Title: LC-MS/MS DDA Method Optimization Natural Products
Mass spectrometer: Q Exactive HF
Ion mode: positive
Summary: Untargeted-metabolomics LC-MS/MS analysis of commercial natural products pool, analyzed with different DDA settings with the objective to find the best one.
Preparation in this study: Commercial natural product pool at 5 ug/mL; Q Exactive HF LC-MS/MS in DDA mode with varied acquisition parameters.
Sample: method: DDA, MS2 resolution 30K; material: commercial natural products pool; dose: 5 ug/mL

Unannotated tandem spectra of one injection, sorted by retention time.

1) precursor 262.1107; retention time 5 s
239.0949  100%, 91.0578  50%, 73.0474  40%, 221.0846  12%, 224.2299  3%

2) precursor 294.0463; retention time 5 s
269.0146  100%, 285.0098  50%, 271.0297  29%, 294.0461  17%, 268.9795  11%, 284.0257  9%, 266.9991  7%, 192.1136  6%, 88.0861  6%, 150.0267  6%, 83.8954  5%, 87.0410  5%, 112.0270  5%, 252.0883  5%, 254.7627  5%, 131.9459  5%, 212.9117  5%

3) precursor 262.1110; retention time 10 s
239.0948  100%, 91.0579  48%, 73.0474  45%, 221.0843  14%, 223.1802  5%, 223.1698  3%

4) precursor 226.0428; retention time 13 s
226.0426  100%, 221.1368  11%, 72.0450  3%, 206.8540  3%, 176.9593  3%

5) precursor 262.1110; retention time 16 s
239.0949  100%, 91.0579  52%, 73.0474  42%, 221.0845  12%

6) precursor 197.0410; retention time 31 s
174.0248  100%, 197.0408  76%, 192.0353  52%, 156.0141  9%, 143.0303  4%

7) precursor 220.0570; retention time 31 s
197.0408  100%, 174.0248  87%, 192.0353  45%, 215.0513  26%, 156.0142  8%, 191.9900  5%, 220.0568  4%, 179.0301  4%, 143.0303  3%

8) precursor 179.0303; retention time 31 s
174.0248  100%, 156.0505  10%, 133.0347  10%, 156.0141  8%, 151.0451  4%, 174.0611  4%, 143.0303  3%

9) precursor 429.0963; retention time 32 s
293.1195  100%, 149.0299  17%, 191.0403  16%, 132.0033  12%, 333.0996  9%, 276.0927  7%, 315.0870  7%, 231.0198  5%, 134.0191  3%

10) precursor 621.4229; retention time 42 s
74.0970  100%, 183.1624  50%, 185.1595  15%, 147.1857  11%, 218.1067  3%

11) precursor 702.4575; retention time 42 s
183.1623  100%, 74.0970  97%, 185.1597  13%, 147.1858  11%, 479.7060  4%, 199.7739  4%, 222.9940  4%, 222.9803  4%, 398.0687  4%, 155.0970  4%, 180.0470  4%, 197.9788  4%, 231.8199  4%, 213.2691  4%

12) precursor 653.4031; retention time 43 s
74.0970  100%, 243.1738  67%, 303.3347  14%, 147.1854  6%, 352.2398  5%, 183.1619  5%, 338.1471  5%, 392.0164  5%, 564.1219  5%, 543.9403  5%, 591.2874  4%, 58.9213  4%, 225.1869  4%, 649.8197  4%, 66.9479  4%, 219.8753  4%

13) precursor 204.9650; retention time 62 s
61.0113  100%, 204.9650  93%, 176.9696  59%, 116.9665  29%, 194.9436  27%, 148.0395  17%, 80.9455  13%, 191.9566  11%, 187.1080  9%, 149.0234  8%, 90.9481  8%, 131.9534  8%, 72.9379  8%, 178.9496  7%, 194.9084  6%, 180.0132  6%, 176.9329  5%, 55.9350  5%

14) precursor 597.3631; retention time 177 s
74.0970  100%, 371.2271  13%, 444.3165  13%, 224.2670  8%, 391.0678  5%, 521.3181  5%, 57.0706  5%, 133.8423  4%, 70.0338  4%, 57.9492  4%, 101.0344  4%

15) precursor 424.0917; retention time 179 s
202.9988  100%, 195.0505  95%, 424.0912  82%, 187.9752  79%, 62.9824  33%, 378.1028  18%, 143.0079  16%, 204.0064  8%, 329.0497  8%, 170.0188  6%, 303.3311  6%, 123.8376  6%, 324.8755  5%, 274.0127  5%, 369.1194  5%

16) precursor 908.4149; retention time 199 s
318.1310  100%, 216.8512  17%, 274.1411  16%, 208.0578  7%, 303.3277  7%, 336.1422  5%, 359.1569  3%

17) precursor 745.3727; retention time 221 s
355.2014  100%, 144.0808  29%, 212.1281  16%

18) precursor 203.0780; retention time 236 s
56.9655  100%, 171.0554  58%, 203.0814  32%, 180.0620  28%, 189.0672  22%, 193.1012  15%, 97.9918  12%, 179.0857  7%, 158.0671  7%, 180.0935  7%, 116.0022  6%, 157.0594  5%, 192.0936  4%, 148.0542  4%

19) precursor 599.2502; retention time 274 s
599.2493  100%, 217.1514  34%, 466.1771  19%, 555.2236  18%, 261.1386  10%, 303.3213  8%, 332.1512  7%, 331.1436  7%, 394.1540  6%, 273.1384  5%, 303.3387  5%, 574.8038  5%, 305.1282  5%, 273.7177  5%, 497.1945  5%, 314.9218  4%, 158.8581  4%, 222.1167  4%

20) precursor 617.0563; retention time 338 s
353.0134  100%, 381.0084  56%, 362.9976  33%, 307.0078  30%, 337.0182  23%, 335.0027  14%, 216.8673  10%, 404.0249  4%, 303.3274  4%

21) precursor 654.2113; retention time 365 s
329.0107  100%, 301.0155  65%, 426.0630  40%, 248.0942  37%, 302.0234  29%, 291.1702  16%, 70.0658  16%, 181.1336  14%, 398.0700  10%, 220.0997  10%, 153.1385  8%, 211.1439  5%, 346.0376  5%, 209.1277  5%, 330.0179  5%, 224.2696  5%, 623.9758  5%, 134.1265  4%

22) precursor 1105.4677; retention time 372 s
368.0367  100%, 216.8947  36%, 676.2114  27%, 216.9075  14%, 303.3344  14%, 348.1889  9%, 376.1853  8%, 633.1694  8%, 331.1624  8%, 324.9944  7%, 194.1441  6%, 864.7937  6%, 242.2418  6%, 893.9049  6%, 748.9114  5%, 149.1257  5%, 341.1039  5%, 755.9345  5%

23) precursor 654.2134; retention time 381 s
329.0104  100%, 301.0156  91%, 346.0367  71%, 302.0233  34%, 248.0943  27%, 344.0211  24%, 303.0313  11%, 222.1151  11%, 426.0616  10%, 220.1003  9%, 207.0677  6%, 221.1069  5%, 383.0390  5%, 291.1698  4%, 287.0002  4%, 300.0232  4%, 259.9894  4%, 345.0423  4%

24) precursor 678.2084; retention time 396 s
370.0346  100%, 635.1672  23%, 678.2074  14%, 376.1840  12%, 326.9922  10%, 348.1896  8%, 538.1130  8%, 138.0526  7%, 360.1529  5%, 374.1684  5%, 251.1367  5%, 397.0346  4%, 331.1626  4%, 375.1764  3%

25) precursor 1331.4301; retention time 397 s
368.0367  100%, 370.0345  79%, 678.2090  35%, 676.2101  31%, 633.1682  17%, 376.1839  16%, 635.1658  15%, 369.0400  10%, 348.1892  9%, 375.1761  8%, 218.0422  7%, 360.1525  7%, 138.0525  6%, 374.1682  6%, 538.1129  6%, 251.1367  6%, 324.9948  6%, 326.9924  5%

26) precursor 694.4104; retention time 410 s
694.4100  100%, 121.0888  88%, 280.1696  48%, 429.2657  38%, 428.2579  30%, 134.0965  11%, 224.2666  10%, 442.2736  7%, 567.4423  6%, 430.2765  5%, 223.2188  5%

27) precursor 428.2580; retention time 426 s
428.2579  100%, 181.0495  48%, 204.0736  45%, 413.2349  36%, 182.0528  34%, 203.0701  31%, 74.0971  12%, 366.1411  11%, 245.0805  9%, 246.0844  7%, 354.1420  7%, 120.0807  7%, 179.0700  7%, 303.3323  6%, 141.1691  5%, 102.9034  5%, 294.2863  5%, 133.0643  4%

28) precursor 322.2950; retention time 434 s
74.0970  100%, 57.0705  11%, 159.9978  10%, 265.0680  5%, 76.9648  5%, 65.0907  5%, 51.0051  5%

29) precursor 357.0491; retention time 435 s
91.0578  100%, 73.0474  61%, 342.9959  18%, 74.0970  11%, 324.9863  10%, 303.3270  9%, 75.1003  7%, 291.2065  6%, 154.0870  5%, 227.9652  5%

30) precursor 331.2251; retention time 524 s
331.2264  100%, 98.9846  64%, 303.3359  11%, 203.1067  7%, 249.2736  6%, 68.9099  5%, 87.1032  5%, 169.9176  5%, 215.1436  5%, 113.0403  5%, 53.0237  5%, 58.0519  4%, 107.0248  4%

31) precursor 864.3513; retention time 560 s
727.3424  100%, 391.1953  14%, 728.3456  13%, 584.2845  12%, 630.2886  12%, 474.2007  9%, 294.1415  8%, 460.2157  7%, 303.3246  5%, 413.1774  4%, 541.2418  4%, 160.0348  4%, 513.2460  3%

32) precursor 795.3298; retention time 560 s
727.3424  100%, 584.2842  18%, 391.1949  16%, 630.2895  13%, 474.1997  10%, 294.1422  8%, 460.2165  6%, 749.3247  6%, 413.1778  6%, 541.2417  6%, 205.0946  4%, 363.1631  4%, 303.3359  4%, 513.2467  3%, 377.1460  3%, 160.0345  3%

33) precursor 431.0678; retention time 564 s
105.0338  100%, 91.0578  14%, 344.9761  12%, 73.0474  8%, 263.1433  5%, 309.1477  5%, 95.0497  4%, 291.1381  3%

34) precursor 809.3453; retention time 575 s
741.3579  100%, 584.2842  16%, 405.2107  16%, 630.2900  15%, 474.1994  9%, 474.2333  7%, 294.1420  7%, 541.2422  5%, 427.1918  5%, 763.3392  5%, 174.0500  5%, 513.2476  4%, 363.1624  4%, 496.2144  4%, 219.1603  3%

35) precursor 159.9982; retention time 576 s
159.9981  100%, 132.0445  17%, 132.0637  4%, 55.9350  4%, 56.9355  2%, 129.9543  2%, 135.9703  2%, 109.9773  2%, 132.0891  2%, 153.9555  2%, 77.9339  2%, 68.9763  1%, 54.0150  1%

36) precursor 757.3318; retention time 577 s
757.3319  100%, 646.2634  13%, 421.1847  11%, 219.8008  8%, 90.9771  5%, 490.2071  4%, 600.2594  4%, 303.3219  3%, 749.3082  3%, 575.2307  3%, 257.9298  2%, 272.1334  2%, 176.7884  2%, 87.9186  2%, 61.0032  2%, 71.9357  2%

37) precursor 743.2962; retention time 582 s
345.0053  100%, 301.0156  63%, 220.0996  58%, 363.0155  19%, 326.9949  15%, 442.0582  14%, 74.0970  9%, 264.0890  8%, 219.2016  5%, 219.2141  4%, 236.0945  4%, 344.0114  4%, 298.9993  3%, 289.0154  3%, 343.0095  3%

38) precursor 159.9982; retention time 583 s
159.9981  100%, 132.0445  20%, 132.0637  3%, 55.9350  3%, 56.9355  2%, 117.9599  2%, 77.9337  2%, 76.9336  2%, 56.0501  2%, 129.9513  2%, 79.0180  2%, 70.9027  2%

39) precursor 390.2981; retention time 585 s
390.2969  100%, 74.0970  10%, 303.3202  7%, 119.0491  2%

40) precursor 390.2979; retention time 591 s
390.2973  100%, 74.0970  13%, 356.2166  3%, 219.0131  3%, 261.9206  3%, 324.6792  2%, 240.1443  2%, 67.9117  2%

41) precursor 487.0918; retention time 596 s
487.0915  100%, 217.8190  24%, 303.3325  8%, 263.7038  4%, 419.1797  4%, 370.6921  4%, 306.2433  3%, 357.9988  3%, 53.0703  3%, 226.2399  3%, 386.3549  3%, 234.1142  3%, 266.2867  3%, 100.0338  3%, 88.8804  3%, 154.9912  3%, 86.9618  3%

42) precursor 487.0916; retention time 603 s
487.0903  100%, 74.0970  10%, 303.3250  8%, 296.0447  5%, 466.1713  5%, 261.7478  4%, 357.2182  4%, 427.3220  4%, 240.0288  4%, 67.0715  4%, 86.9480  4%

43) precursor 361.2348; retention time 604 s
361.2348  100%, 333.1119  55%, 318.0886  21%, 346.0832  12%, 303.0652  11%, 331.0602  6%, 329.0804  4%, 62.9823  4%, 301.0857  3%, 315.1009  3%, 290.0938  3%, 221.7703  2%

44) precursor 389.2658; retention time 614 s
389.2661  100%, 217.2645  22%, 184.8889  17%, 303.3343  6%, 159.9979  3%, 255.7722  3%, 252.8760  3%, 150.1131  3%, 82.0486  2%

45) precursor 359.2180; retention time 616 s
62.9824  100%, 359.2161  29%, 303.1487  8%, 341.2068  8%, 303.3322  6%, 67.0547  4%, 104.9927  4%, 140.8784  4%, 74.0971  4%, 153.8098  3%

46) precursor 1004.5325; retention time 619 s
936.5444  100%, 397.2348  26%, 429.2609  23%, 409.2349  22%, 636.3114  20%, 214.0451  16%, 213.0373  12%, 174.0502  12%, 209.0422  12%, 345.2035  10%, 381.2400  8%, 607.3967  7%, 453.2252  7%, 320.1102  7%, 441.2611  7%, 419.2170  6%, 427.2450  6%, 202.0453  5%

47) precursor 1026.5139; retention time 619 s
397.2348  100%, 429.2608  41%, 636.3113  25%, 419.2165  22%, 174.0502  19%, 214.0449  18%, 202.0451  17%, 213.0372  12%, 451.2436  10%, 596.3180  7%, 618.3018  6%, 172.0344  6%, 436.1832  5%, 131.0081  5%, 240.0218  4%, 339.1924  4%, 958.5250  4%, 303.3365  4%

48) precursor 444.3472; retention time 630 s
74.0970  100%, 329.2107  51%, 133.1014  25%, 371.2581  22%, 241.1581  10%, 57.0705  9%, 175.1478  9%, 310.7813  5%, 90.9771  5%, 224.2643  5%, 64.0520  4%, 101.9546  4%, 414.2206  4%, 278.0844  4%, 83.9284  4%, 52.9065  4%, 133.1062  4%, 128.8788  4%

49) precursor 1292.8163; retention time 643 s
1224.8302  100%, 1134.7230  38%, 1112.7423  26%, 1084.7456  10%, 1206.8192  8%, 136.0894  5%, 1196.8380  5%, 646.4247  4%, 575.3910  4%, 787.5443  4%

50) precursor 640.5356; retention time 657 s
74.0970  100%, 217.1686  29%, 57.0706  13%, 303.3286  9%, 125.0965  6%, 487.3253  6%, 89.0602  5%, 149.0965  4%, 181.0258  4%, 461.6582  3%, 166.1169  3%

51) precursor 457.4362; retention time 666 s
74.0970  100%, 57.0706  11%, 303.3270  5%

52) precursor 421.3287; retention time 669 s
421.3286  100%, 74.0970  26%, 217.0975  23%, 303.3353  5%, 303.3174  4%, 396.2327  3%, 57.0705  3%, 397.7030  3%, 352.0420  3%, 409.0063  2%, 76.0902  2%, 67.8994  2%

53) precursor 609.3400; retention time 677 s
609.3394  100%, 218.1964  27%, 74.0971  14%, 303.3279  9%, 57.0707  5%, 488.8857  5%, 159.8662  4%, 90.1176  4%

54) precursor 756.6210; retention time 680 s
74.0970  100%, 57.0705  11%, 303.3209  5%

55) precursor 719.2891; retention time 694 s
574.2408  100%, 660.2772  68%, 719.2872  40%, 659.2661  39%, 573.2313  35%, 296.0524  28%, 295.0450  18%, 446.1207  14%, 417.1176  13%, 633.2520  12%, 447.1270  9%, 504.1610  9%, 181.0838  8%, 547.1766  8%, 475.1593  8%, 418.1245  7%, 280.0345  7%, 489.1355  7%

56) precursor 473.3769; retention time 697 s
74.0970  100%, 303.3359  11%, 64.9780  9%, 159.9984  7%, 87.9382  6%, 303.3180  6%, 133.9818  5%, 311.8743  5%, 58.0349  5%, 108.1285  5%, 190.9401  5%

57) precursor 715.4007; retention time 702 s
715.3997  100%, 219.2122  15%, 697.3877  11%, 74.0970  11%, 303.3232  5%, 479.2980  4%, 159.9983  4%, 62.9824  3%, 64.9781  3%, 123.0846  3%, 375.9475  3%, 465.3345  3%, 117.9532  3%, 69.0274  3%, 157.9689  3%, 104.0933  3%, 199.0527  2%

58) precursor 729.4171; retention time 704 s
729.4166  100%, 218.0273  22%, 711.4038  13%, 74.0970  13%, 493.3142  5%, 81.0450  5%, 303.3346  4%, 708.1877  4%, 244.2328  4%, 575.1866  4%, 307.2841  4%, 63.0389  4%, 184.1290  3%

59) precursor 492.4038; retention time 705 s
74.0970  100%, 216.9435  54%, 303.3379  13%, 57.0707  10%, 159.9983  9%, 320.7608  7%, 192.0708  6%, 123.9549  6%, 443.4527  6%, 63.0470  5%

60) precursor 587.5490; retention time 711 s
587.5485  100%, 111.0806  12%, 109.0651  12%, 151.0754  7%, 110.8592  6%, 224.2780  6%, 67.0930  6%, 214.1474  6%, 123.0806  6%, 163.0073  5%, 87.0444  5%, 116.9687  5%, 69.0703  5%

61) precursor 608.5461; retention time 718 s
74.0970  100%, 57.0705  19%, 217.0946  16%, 496.2684  12%, 440.2064  8%, 383.1400  7%, 439.2031  7%, 328.0802  6%, 327.0780  6%, 64.9780  6%, 384.1437  6%, 303.3333  4%, 495.2631  4%

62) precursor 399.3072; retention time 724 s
399.3077  100%, 74.0970  11%, 303.3280  5%, 99.8711  3%, 375.6811  3%, 120.0651  3%, 204.1894  3%, 105.9551  3%, 87.0161  3%

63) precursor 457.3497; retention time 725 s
457.3497  100%, 74.0970  10%, 184.9799  5%, 184.8888  4%, 326.3008  4%, 70.8926  4%, 69.9453  3%, 54.9997  3%

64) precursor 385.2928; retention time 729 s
385.2923  100%, 74.0971  12%, 318.3368  5%, 224.2811  4%, 151.8823  4%

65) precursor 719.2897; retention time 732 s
574.2412  100%, 660.2758  95%, 719.2856  64%, 573.2299  49%, 659.2653  42%, 296.0525  30%, 295.0449  20%, 220.7549  18%, 226.9514  16%, 446.1191  16%, 417.1168  14%, 90.9770  14%, 633.2520  12%, 447.1257  12%, 418.1233  12%, 221.1148  11%, 158.9645  10%, 64.9780  9%

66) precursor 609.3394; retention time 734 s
609.3391  100%, 64.9779  11%, 200.9522  10%, 536.5764  5%, 265.0415  5%, 392.4592  4%, 119.9894  4%, 576.4011  4%, 158.9648  4%, 59.0280  4%

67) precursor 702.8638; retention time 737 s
226.9514  100%, 90.9771  71%, 158.9641  60%, 362.9261  6%, 294.9395  3%

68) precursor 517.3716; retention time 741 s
517.3707  100%, 159.9983  14%, 90.9770  9%, 302.7900  5%, 74.0970  4%, 302.2757  4%, 64.9781  4%, 63.9472  4%, 164.1546  3%

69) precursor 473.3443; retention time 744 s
473.3441  100%, 74.0970  16%, 132.9873  8%, 64.9779  7%, 303.3305  5%, 279.7646  4%, 82.1013  4%, 145.8118  4%, 103.9474  4%, 184.0765  4%

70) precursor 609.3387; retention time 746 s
609.3389  100%, 64.9781  11%, 378.3635  6%, 132.9871  6%, 303.3250  5%, 200.9525  5%, 90.9773  5%, 285.0531  4%, 153.0576  4%, 64.9227  4%, 224.2817  4%, 326.3052  4%, 364.3437  4%, 331.9843  4%, 571.8505  4%, 84.0017  4%

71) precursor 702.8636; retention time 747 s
226.9514  100%, 90.9771  68%, 158.9641  63%, 362.9261  5%

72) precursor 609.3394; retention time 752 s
609.3397  100%, 218.2569  19%, 536.5770  8%, 64.9780  8%, 303.3266  6%, 90.9773  5%, 132.9874  5%, 200.9524  4%, 533.3051  4%, 74.0969  4%, 278.7599  3%, 100.9267  3%, 66.9577  3%, 66.9599  3%

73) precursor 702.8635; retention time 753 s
226.9514  100%, 90.9771  67%, 158.9641  60%, 362.9258  6%

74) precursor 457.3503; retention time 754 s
457.3498  100%, 74.0970  11%, 184.8892  9%, 184.9800  9%, 303.3291  5%, 53.9316  4%, 215.7606  4%, 102.1415  4%, 326.7236  4%, 101.9560  4%, 83.0404  4%, 199.8949  4%
